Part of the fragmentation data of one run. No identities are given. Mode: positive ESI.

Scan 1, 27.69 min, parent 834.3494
86.090 = 79, 147.010 = 76, 184.051 = 1000, 314.341 = 46, 629.584 = 52, 651.600 = 272, 775.642 = 119

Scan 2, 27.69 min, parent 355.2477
57.008 = 215, 67.003 = 35, 71.011 = 30, 72.956 = 671, 81.082 = 33, 85.029 = 44, 91.082 = 681, 95.104 = 50, 97.105 = 43, 107.093 = 32, 111.139 = 31, 135.105 = 34, 147.092 = 47, 149.014 = 31, 165.022 = 60, 221.192 = 36, 249.169 = 199, 267.218 = 87, 268.984 = 167, 277.255 = 37, 284.980 = 1000, 337.080 = 38

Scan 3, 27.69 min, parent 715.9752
183.900 = 151, 356.816 = 222, 371.874 = 109, 384.662 = 797, 399.828 = 376, 400.836 = 120, 426.888 = 1000, 468.795 = 630, 472.717 = 126, 483.871 = 336, 493.945 = 131, 495.906 = 117, 510.794 = 529, 511.135 = 475, 514.818 = 296, 521.987 = 200, 543.001 = 229, 564.876 = 242, 578.789 = 409, 579.099 = 296, 591.867 = 240, 606.029 = 428

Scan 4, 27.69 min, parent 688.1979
72.978 = 238, 91.016 = 259, 223.074 = 253, 225.047 = 349, 226.983 = 188, 239.048 = 172, 240.078 = 145, 241.026 = 215, 286.959 = 157, 343.066 = 147, 355.141 = 169, 356.062 = 291, 357.061 = 623, 359.008 = 673, 359.922 = 304, 360.948 = 1000, 361.954 = 383, 363.036 = 581, 431.029 = 425, 431.352 = 241, 432.121 = 274, 433.151 = 596

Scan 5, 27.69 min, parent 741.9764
86.111 = 52, 184.107 = 1000, 185.028 = 262, 185.971 = 94, 300.183 = 51, 382.994 = 57, 397.655 = 63, 399.110 = 61, 424.494 = 67, 425.665 = 56, 452.470 = 55, 452.863 = 132, 466.759 = 48, 467.819 = 44, 494.833 = 140, 509.786 = 257, 523.844 = 45, 536.534 = 63, 537.045 = 127, 537.550 = 61, 618.900 = 298, 683.499 = 198

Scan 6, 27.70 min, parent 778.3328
69.062 = 78, 71.060 = 295, 81.089 = 149, 85.027 = 304, 85.971 = 78, 93.034 = 76, 95.103 = 138, 146.935 = 117, 184.039 = 536, 315.275 = 121, 364.292 = 69, 385.196 = 73, 386.289 = 137, 387.293 = 155, 389.395 = 901, 390.269 = 250, 393.280 = 71, 415.409 = 245, 595.416 = 106, 637.619 = 1000, 719.613 = 114, 761.311 = 399

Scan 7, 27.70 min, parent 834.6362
86.093 = 81, 125.015 = 20, 146.958 = 54, 184.167 = 1000, 185.024 = 140, 630.629 = 41, 651.516 = 24, 652.604 = 196, 776.512 = 92

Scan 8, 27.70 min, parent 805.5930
70.965 = 23, 81.085 = 26, 86.122 = 134, 97.101 = 23, 124.971 = 21, 146.969 = 206, 184.086 = 406, 185.025 = 80, 490.212 = 22, 495.259 = 43, 496.345 = 44, 551.325 = 30, 552.272 = 61, 600.518 = 82, 608.441 = 82, 621.579 = 121, 622.518 = 1000, 623.079 = 25, 664.601 = 103, 745.507 = 41, 746.559 = 454

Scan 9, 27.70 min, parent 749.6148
86.065 = 43, 146.969 = 37, 184.099 = 1000, 185.056 = 386, 186.075 = 281, 187.074 = 39, 625.578 = 63

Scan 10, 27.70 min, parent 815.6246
125.000 = 20, 184.113 = 1000, 185.047 = 344, 186.034 = 204, 187.062 = 33

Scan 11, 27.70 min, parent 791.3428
86.095 = 137, 146.978 = 79, 184.031 = 719, 185.028 = 85, 314.327 = 96, 315.316 = 281, 316.354 = 314, 588.595 = 31, 610.627 = 1000, 652.576 = 69, 734.596 = 559, 776.288 = 160

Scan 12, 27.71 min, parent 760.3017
183.941 = 1000, 185.996 = 40, 314.308 = 24, 496.373 = 25

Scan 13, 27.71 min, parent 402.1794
72.994 = 108, 91.112 = 182, 99.090 = 719, 100.048 = 271, 129.150 = 114, 149.024 = 190, 150.007 = 130, 167.077 = 219, 171.185 = 324, 185.028 = 160, 221.152 = 329, 222.032 = 529, 225.111 = 746, 226.017 = 1000, 227.963 = 115, 239.100 = 474, 240.075 = 531, 295.055 = 216, 296.030 = 770, 299.024 = 128, 299.984 = 341, 314.110 = 196

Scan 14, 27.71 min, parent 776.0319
85.053 = 34, 146.923 = 34, 184.013 = 359, 185.041 = 117, 185.957 = 54, 300.275 = 30, 315.319 = 241, 316.372 = 632, 317.362 = 379, 385.207 = 34, 385.720 = 57, 386.116 = 43, 470.082 = 30, 508.151 = 31, 511.929 = 56, 515.903 = 72, 571.690 = 40, 580.013 = 27, 593.493 = 31, 716.980 = 61, 760.294 = 1000, 760.899 = 63

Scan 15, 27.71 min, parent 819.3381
71.034 = 56, 86.011 = 135, 146.960 = 139, 184.092 = 102, 614.653 = 137, 635.521 = 61, 636.615 = 499, 759.585 = 82, 760.604 = 1000

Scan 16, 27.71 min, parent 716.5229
71.005 = 51, 80.999 = 46, 83.109 = 30, 86.027 = 44, 95.132 = 52, 97.017 = 26, 109.091 = 32, 111.101 = 34, 121.087 = 41, 147.071 = 192, 184.062 = 1000, 239.263 = 39, 263.322 = 29, 306.365 = 26, 338.153 = 27, 399.444 = 26, 442.339 = 38, 512.090 = 26, 570.497 = 119, 575.581 = 775, 592.581 = 227, 716.516 = 136

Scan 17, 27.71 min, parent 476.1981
86.049 = 412, 142.018 = 729, 149.003 = 435, 167.093 = 348, 167.956 = 397, 222.097 = 368, 223.061 = 373, 224.116 = 456, 225.072 = 446, 225.968 = 460, 227.064 = 644, 228.007 = 496, 238.953 = 558, 240.107 = 696, 241.150 = 656, 242.131 = 353, 285.112 = 388, 295.907 = 327, 296.274 = 318, 300.097 = 469, 300.982 = 451, 372.113 = 1000

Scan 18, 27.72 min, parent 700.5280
111.051 = 111, 148.980 = 95, 183.916 = 116, 185.028 = 164, 221.005 = 248, 224.936 = 242, 227.048 = 106, 239.031 = 243, 240.068 = 117, 241.164 = 114, 264.209 = 137, 296.967 = 84, 298.919 = 100, 337.290 = 1000, 339.303 = 140, 341.314 = 138, 364.309 = 197, 371.186 = 109, 427.142 = 101, 441.371 = 205, 537.555 = 418, 605.546 = 612

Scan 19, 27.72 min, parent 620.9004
252.178 = 260, 282.249 = 155, 356.296 = 171, 384.796 = 252, 412.688 = 464, 413.018 = 281, 427.675 = 364, 428.109 = 256, 430.773 = 201, 441.787 = 244, 455.043 = 291, 469.738 = 460, 472.761 = 247, 485.215 = 121, 496.804 = 639, 497.155 = 239, 511.679 = 427, 512.036 = 576, 514.984 = 133, 525.795 = 258, 538.992 = 1000, 578.733 = 154

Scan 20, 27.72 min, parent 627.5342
66.996 = 118, 69.041 = 55, 71.103 = 162, 79.001 = 76, 81.041 = 154, 85.058 = 103, 91.034 = 101, 93.094 = 86, 95.109 = 251, 97.086 = 127, 105.063 = 87, 109.121 = 125, 119.081 = 137, 121.125 = 53, 123.025 = 79, 133.006 = 97, 147.126 = 57, 203.233 = 144, 341.308 = 1000, 395.381 = 74, 515.436 = 211, 571.521 = 156

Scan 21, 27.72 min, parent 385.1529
73.091 = 171, 91.070 = 201, 98.957 = 164, 148.901 = 316, 151.100 = 134, 169.074 = 178, 221.098 = 217, 222.160 = 176, 223.115 = 403, 224.987 = 722, 226.126 = 142, 226.996 = 1000, 229.053 = 325, 239.007 = 209, 240.231 = 187, 240.979 = 349, 297.060 = 165, 297.799 = 182, 298.261 = 177, 299.007 = 235, 301.000 = 365, 331.017 = 125

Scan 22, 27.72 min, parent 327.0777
56.972 = 142, 70.982 = 71, 73.014 = 130, 86.051 = 55, 89.121 = 54, 90.935 = 103, 95.068 = 51, 97.017 = 45, 98.918 = 353, 152.871 = 59, 154.039 = 101, 221.102 = 893, 224.994 = 387, 226.142 = 52, 226.868 = 60, 228.948 = 110, 232.850 = 72, 233.929 = 173, 239.055 = 1000, 250.997 = 83, 251.942 = 62, 310.189 = 92

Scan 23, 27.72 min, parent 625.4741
95.097 = 89, 148.958 = 109, 167.098 = 73, 221.113 = 213, 223.101 = 119, 225.014 = 232, 226.045 = 85, 227.061 = 115, 238.907 = 157, 239.238 = 133, 240.261 = 88, 241.119 = 119, 296.097 = 73, 296.979 = 138, 299.101 = 111, 371.145 = 137, 458.298 = 145, 513.416 = 209, 514.389 = 887, 569.450 = 69, 570.429 = 1000, 570.871 = 86

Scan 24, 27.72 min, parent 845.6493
71.065 = 45, 83.116 = 26, 86.057 = 192, 95.070 = 20, 146.964 = 209, 184.076 = 113, 264.195 = 22, 640.593 = 167, 661.643 = 57, 662.615 = 644, 785.589 = 58, 786.594 = 1000, 787.194 = 46, 845.655 = 244

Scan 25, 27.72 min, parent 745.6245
184.080 = 1000, 185.042 = 119, 604.619 = 169

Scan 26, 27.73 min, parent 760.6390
183.972 = 1000, 185.922 = 44, 496.363 = 24

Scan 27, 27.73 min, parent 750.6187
81.015 = 44, 86.105 = 48, 88.016 = 88, 90.976 = 40, 93.116 = 34, 95.123 = 43, 109.146 = 35, 121.142 = 47, 133.082 = 42, 146.976 = 107, 184.013 = 1000, 185.042 = 412, 186.044 = 446, 187.102 = 144, 203.158 = 55, 361.242 = 209, 387.321 = 163, 390.235 = 90, 604.536 = 34, 609.592 = 41, 626.547 = 169, 750.608 = 121

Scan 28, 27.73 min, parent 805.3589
86.099 = 123, 95.021 = 37, 97.042 = 29, 142.186 = 24, 146.948 = 192, 184.044 = 516, 185.077 = 66, 314.223 = 32, 489.209 = 48, 495.146 = 48, 495.483 = 20, 496.361 = 137, 551.193 = 29, 552.242 = 102, 552.655 = 51, 600.563 = 82, 607.468 = 37, 608.396 = 117, 621.514 = 115, 622.527 = 1000, 664.562 = 122, 746.561 = 443

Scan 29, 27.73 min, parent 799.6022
125.048 = 20, 184.126 = 1000, 185.026 = 369, 186.032 = 248, 187.117 = 28

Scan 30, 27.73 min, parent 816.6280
86.103 = 119, 146.971 = 144, 184.068 = 1000, 185.032 = 257, 186.027 = 239, 187.012 = 48, 611.602 = 33, 633.543 = 304, 757.518 = 558, 758.029 = 33, 816.627 = 150

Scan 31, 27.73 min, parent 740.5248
86.075 = 101, 95.079 = 33, 104.140 = 20, 146.901 = 44, 184.037 = 1000, 185.052 = 275, 186.084 = 114, 313.212 = 84, 337.172 = 32, 363.284 = 37, 535.586 = 21, 599.569 = 200, 681.488 = 94

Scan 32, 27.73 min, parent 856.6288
81.041 = 82, 86.079 = 177, 95.100 = 62, 109.131 = 98, 111.126 = 57, 121.113 = 77, 123.121 = 41, 134.872 = 46, 135.178 = 59, 146.956 = 166, 148.855 = 47, 184.148 = 546, 184.825 = 50, 201.165 = 44, 502.387 = 44, 513.050 = 52, 577.623 = 63, 651.676 = 71, 673.592 = 1000, 797.534 = 176, 838.755 = 80, 856.625 = 317

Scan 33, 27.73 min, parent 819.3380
146.960 = 39, 184.086 = 1000, 615.583 = 33, 636.571 = 29, 637.574 = 118, 760.577 = 35, 761.643 = 265

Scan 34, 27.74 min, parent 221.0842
54.944 = 32, 56.958 = 72, 59.044 = 26, 69.041 = 26, 73.029 = 161, 74.950 = 65, 81.035 = 26, 89.014 = 22, 91.048 = 156, 91.990 = 27, 93.098 = 92, 95.111 = 46, 106.925 = 23, 109.100 = 41, 123.063 = 24, 139.052 = 26, 149.025 = 1000, 162.973 = 33, 177.035 = 104, 195.171 = 22, 205.061 = 37, 208.889 = 44

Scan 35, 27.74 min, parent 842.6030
71.059 = 70, 85.033 = 88, 86.105 = 201, 146.973 = 318, 184.025 = 1000, 185.122 = 143, 186.090 = 89, 191.925 = 48, 402.051 = 75, 415.319 = 88, 451.045 = 46, 489.231 = 48, 638.489 = 65, 658.703 = 45, 659.581 = 111, 660.555 = 501, 663.600 = 67, 697.604 = 48, 783.747 = 61, 784.280 = 173, 784.649 = 529, 785.055 = 151

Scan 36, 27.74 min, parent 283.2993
54.930 = 101, 56.950 = 41, 68.955 = 25, 83.085 = 23, 97.134 = 25, 142.103 = 1000

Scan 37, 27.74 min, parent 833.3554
86.109 = 147, 146.895 = 181, 149.040 = 20, 184.022 = 849, 185.127 = 129, 298.934 = 27, 314.286 = 96, 355.122 = 33, 356.082 = 39, 506.319 = 23, 628.569 = 132, 649.567 = 123, 650.234 = 23, 650.643 = 1000, 773.588 = 45, 774.543 = 403

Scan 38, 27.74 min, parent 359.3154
54.969 = 99, 56.986 = 197, 69.025 = 67, 71.013 = 148, 73.035 = 59, 81.047 = 54, 83.106 = 71, 85.103 = 68, 97.054 = 50, 99.047 = 1000, 100.032 = 416, 109.083 = 76, 119.050 = 48, 123.082 = 88, 125.072 = 47, 137.108 = 52, 150.877 = 60, 162.967 = 83, 177.028 = 101, 216.993 = 65, 270.125 = 180, 341.121 = 134

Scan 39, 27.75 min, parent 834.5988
86.065 = 87, 147.014 = 58, 184.016 = 1000, 314.292 = 27, 629.564 = 34, 651.584 = 179, 775.587 = 107

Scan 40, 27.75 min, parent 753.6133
184.054 = 1000, 185.062 = 262, 186.042 = 117, 570.604 = 99, 614.593 = 40

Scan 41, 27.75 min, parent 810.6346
183.937 = 1000

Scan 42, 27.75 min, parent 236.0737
44.992 = 26, 55.950 = 70, 57.024 = 344, 57.972 = 155, 59.005 = 39, 76.964 = 129, 89.109 = 42, 94.981 = 482, 102.089 = 42, 104.004 = 87, 105.056 = 68, 133.162 = 69, 135.141 = 39, 141.066 = 560, 147.033 = 32, 157.892 = 34, 159.068 = 21, 179.103 = 62, 180.032 = 334, 194.205 = 35, 218.119 = 62, 219.006 = 1000

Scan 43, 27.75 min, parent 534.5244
104.040 = 47, 149.138 = 21, 184.020 = 24, 221.164 = 27, 222.082 = 42, 225.093 = 26, 236.249 = 113, 238.197 = 83, 239.110 = 46, 240.153 = 35, 250.280 = 820, 250.802 = 33, 264.280 = 1000, 264.796 = 27, 268.231 = 121, 270.241 = 28, 278.276 = 38, 282.016 = 34, 282.333 = 71, 299.069 = 46, 504.520 = 45, 516.491 = 84

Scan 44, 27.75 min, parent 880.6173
86.115 = 190, 102.027 = 82, 104.019 = 183, 184.057 = 533, 247.237 = 72, 252.207 = 253, 264.271 = 1000, 268.111 = 220, 306.034 = 207, 371.070 = 104, 492.397 = 240, 517.129 = 81, 526.335 = 72, 578.035 = 128, 581.501 = 69, 602.543 = 340, 602.897 = 261, 603.552 = 424, 604.584 = 99, 613.445 = 313, 620.615 = 157, 782.755 = 119

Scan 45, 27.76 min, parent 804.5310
86.072 = 162, 95.043 = 29, 109.086 = 30, 142.066 = 34, 146.944 = 240, 184.023 = 520, 184.962 = 96, 314.174 = 35, 328.286 = 33, 495.322 = 119, 496.302 = 230, 551.362 = 212, 552.303 = 341, 552.743 = 66, 600.520 = 124, 607.372 = 53, 608.398 = 287, 621.580 = 153, 622.449 = 1000, 622.882 = 87, 664.568 = 109, 746.597 = 407

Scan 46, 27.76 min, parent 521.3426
56.953 = 44, 86.066 = 47, 102.107 = 99, 104.115 = 526, 105.040 = 107, 108.960 = 58, 123.085 = 83, 145.171 = 32, 151.140 = 34, 184.054 = 1000, 185.096 = 255, 222.946 = 45, 264.228 = 76, 265.039 = 63, 301.126 = 43, 343.128 = 33, 355.685 = 34, 358.256 = 34, 383.255 = 46, 391.829 = 30, 465.270 = 87, 503.439 = 273

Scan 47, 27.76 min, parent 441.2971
56.984 = 81, 69.029 = 30, 81.032 = 38, 85.092 = 38, 95.086 = 80, 99.054 = 1000, 100.991 = 41, 111.007 = 64, 123.091 = 41, 134.997 = 35, 153.098 = 54, 159.002 = 170, 181.044 = 103, 199.106 = 53, 265.157 = 56, 328.011 = 160, 329.083 = 159, 341.368 = 31, 352.139 = 380, 381.194 = 124, 384.203 = 61, 385.224 = 267

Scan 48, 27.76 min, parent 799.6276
184.120 = 1000, 185.008 = 364, 186.033 = 250, 187.063 = 30

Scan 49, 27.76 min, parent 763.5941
86.094 = 40, 184.029 = 1000, 185.042 = 324, 186.045 = 232, 286.284 = 34

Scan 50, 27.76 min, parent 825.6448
86.068 = 60, 125.074 = 21, 184.022 = 1000, 185.039 = 303, 186.055 = 142

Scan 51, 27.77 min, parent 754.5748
71.101 = 21, 86.072 = 41, 184.062 = 1000, 184.996 = 292, 185.962 = 125, 570.600 = 119, 614.614 = 76

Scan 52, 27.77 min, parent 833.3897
86.067 = 168, 146.886 = 234, 184.071 = 845, 185.160 = 119, 314.349 = 100, 341.411 = 38, 342.391 = 25, 355.015 = 29, 490.265 = 27, 628.543 = 111, 649.552 = 152, 650.598 = 1000, 773.489 = 25, 774.525 = 410

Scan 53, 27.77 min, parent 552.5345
148.971 = 38, 221.050 = 79, 222.109 = 37, 223.049 = 56, 225.006 = 39, 239.016 = 108, 240.032 = 33, 241.035 = 77, 250.248 = 96, 252.290 = 29, 264.292 = 175, 297.145 = 32, 301.105 = 40, 371.064 = 48, 382.990 = 44, 383.325 = 33, 384.157 = 205, 439.262 = 157, 440.222 = 555, 495.321 = 123, 496.298 = 1000, 534.577 = 45

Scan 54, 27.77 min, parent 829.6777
146.960 = 53, 184.026 = 1000, 185.053 = 203, 186.062 = 68, 571.762 = 31, 648.686 = 401, 772.592 = 214

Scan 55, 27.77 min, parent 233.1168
54.999 = 247, 56.992 = 1000, 58.978 = 484, 80.926 = 317, 107.025 = 191, 111.073 = 190, 120.870 = 390, 123.060 = 201, 131.123 = 332, 134.982 = 392, 143.046 = 215, 144.957 = 245, 149.042 = 320, 159.093 = 185, 161.055 = 191, 163.131 = 298, 173.151 = 307, 175.169 = 295, 177.164 = 557, 191.151 = 283, 205.220 = 350, 215.252 = 480

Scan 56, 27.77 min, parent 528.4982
57.037 = 29, 71.072 = 40, 83.020 = 20, 87.023 = 23, 101.110 = 25, 102.127 = 1000, 104.067 = 251, 111.086 = 36, 123.098 = 30, 124.982 = 22, 163.023 = 29, 181.149 = 23, 184.074 = 392, 227.101 = 26, 328.947 = 32, 394.397 = 23, 428.084 = 33, 439.536 = 26, 469.310 = 30, 510.406 = 32

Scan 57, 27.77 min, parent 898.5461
85.062 = 37, 86.019 = 149, 104.132 = 33, 124.954 = 153, 184.065 = 1000, 241.767 = 41, 242.151 = 110, 255.937 = 37, 259.235 = 33, 259.959 = 60, 267.925 = 31, 286.064 = 188, 315.978 = 35, 339.243 = 30, 492.415 = 483, 566.399 = 61, 603.309 = 56, 613.246 = 30, 645.733 = 29, 671.647 = 42, 715.339 = 33, 715.653 = 32

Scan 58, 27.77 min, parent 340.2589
54.952 = 294, 56.968 = 1000, 69.034 = 655, 71.074 = 330, 81.040 = 287, 82.032 = 267, 82.999 = 841, 84.028 = 322, 95.025 = 265, 100.044 = 415, 122.106 = 425, 123.132 = 271, 136.152 = 363, 149.077 = 389, 182.066 = 316, 210.152 = 427, 227.126 = 505, 249.191 = 333, 283.209 = 485, 305.366 = 233, 322.248 = 230, 323.356 = 292

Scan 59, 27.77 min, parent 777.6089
79.046 = 59, 81.025 = 44, 86.075 = 69, 92.992 = 58, 119.057 = 41, 146.981 = 106, 184.129 = 1000, 185.100 = 254, 186.027 = 188, 314.253 = 144, 315.377 = 171, 316.375 = 294, 317.298 = 220, 385.348 = 338, 386.301 = 403, 392.332 = 91, 393.352 = 124, 572.672 = 67, 594.486 = 134, 636.591 = 63, 718.610 = 105, 760.344 = 393

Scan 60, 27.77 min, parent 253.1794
57.065 = 939, 57.940 = 488, 68.937 = 529, 80.961 = 669, 87.019 = 297, 93.007 = 467, 95.121 = 1000, 98.978 = 388, 108.885 = 429, 111.078 = 288, 122.021 = 389, 133.095 = 368, 137.979 = 297, 141.008 = 502, 142.022 = 448, 148.040 = 331, 152.081 = 387, 169.928 = 317, 180.194 = 317, 197.090 = 675, 198.077 = 724, 209.010 = 570

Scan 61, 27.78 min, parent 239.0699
54.960 = 179, 57.040 = 282, 58.964 = 91, 66.944 = 98, 69.014 = 115, 71.027 = 126, 72.992 = 281, 83.051 = 109, 85.115 = 99, 89.088 = 367, 91.093 = 496, 97.085 = 107, 105.093 = 348, 109.110 = 206, 118.976 = 103, 121.132 = 91, 123.114 = 313, 133.041 = 250, 137.161 = 118, 163.118 = 108, 193.089 = 84, 221.153 = 1000

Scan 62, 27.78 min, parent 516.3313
56.938 = 127, 69.053 = 159, 84.985 = 134, 108.990 = 102, 118.928 = 332, 121.087 = 95, 126.867 = 196, 135.036 = 178, 250.221 = 382, 264.149 = 598, 281.114 = 91, 327.192 = 354, 355.304 = 1000, 385.960 = 95, 403.295 = 92, 403.872 = 205, 404.282 = 97, 460.081 = 198, 460.542 = 177, 470.225 = 100, 481.463 = 102, 499.229 = 218

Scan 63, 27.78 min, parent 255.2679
54.934 = 367, 56.896 = 820, 69.029 = 1000, 70.998 = 475, 81.027 = 339, 83.068 = 714, 85.034 = 445, 95.006 = 443, 97.004 = 434, 107.005 = 199, 108.935 = 219, 110.999 = 377, 114.111 = 371, 121.105 = 263, 125.109 = 228, 135.053 = 210, 142.071 = 406, 157.030 = 282, 171.044 = 257, 195.059 = 371, 199.130 = 759, 213.079 = 461

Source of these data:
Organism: Homo sapiens
Acquired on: Orbitrap Eclipse
Sample: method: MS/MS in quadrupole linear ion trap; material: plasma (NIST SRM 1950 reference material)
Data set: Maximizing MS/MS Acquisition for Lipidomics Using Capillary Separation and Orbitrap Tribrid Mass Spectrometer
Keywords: lipidomics, nanoLC, tribrid instrument
MassIVE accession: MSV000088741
